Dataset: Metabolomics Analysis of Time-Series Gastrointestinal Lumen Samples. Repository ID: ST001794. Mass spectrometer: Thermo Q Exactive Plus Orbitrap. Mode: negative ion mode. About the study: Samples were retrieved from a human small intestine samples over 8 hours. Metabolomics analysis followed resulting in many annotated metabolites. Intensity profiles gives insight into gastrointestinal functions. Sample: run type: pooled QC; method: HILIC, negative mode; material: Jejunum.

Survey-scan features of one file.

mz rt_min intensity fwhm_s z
289.115 9.35 1.6e5 3 1
361.135 9.35 1.1e5 4 1
133.013 9.35 9.7e4 13 -
290.099 9.36 2.2e5 4 1
363.151 9.37 6.3e5 3 1
477.164 9.37 2.1e5 3 1
379.081 9.37 1.6e5 3 1
203.018 9.37 6.7e5 4 1
89.023 9.37 3.0e5 6 -
251.114 9.37 9.6e4 6 -
133.013 9.38 1.2e5 4 -
149.044 9.38 4.7e5 5 -
446.188 9.38 3.8e5 2 1
105.018 9.38 2.5e5 4 -
134.041 9.38 2.3e5 4 -
503.210 9.38 1.4e5 3 1
296.069 9.39 1.6e5 37 -
161.055 9.40 5.5e5 1 1
75.007 9.40 1.2e5 39 -
451.121 9.41 2.8e5 3 1
551.201 9.41 2.3e5 3 1
415.145 9.41 2.3e5 2 1
131.033 9.41 1.2e5 15 -
529.137 9.41 1.1e5 3 1
100.932 9.41 1.7e5 6 -
306.130 9.41 1.1e5 3 1
131.045 9.41 1.1e5 2 -
112.984 9.42 4.2e5 2 -
332.109 9.42 1.5e5 7 1
251.070 9.42 1.0e5 3 -
223.108 9.42 9.4e4 5 1
533.150 9.43 1.2e5 15 1
334.125 9.43 9.4e4 3 -
75.007 9.44 1.3e5 7 -
503.160 9.45 6.0e5 3 1
303.130 9.45 3.5e5 3 1
539.137 9.45 3.4e5 3 1
639.217 9.45 3.3e5 3 1
617.153 9.45 1.6e5 3 1
736.262 9.45 1.2e5 2 1
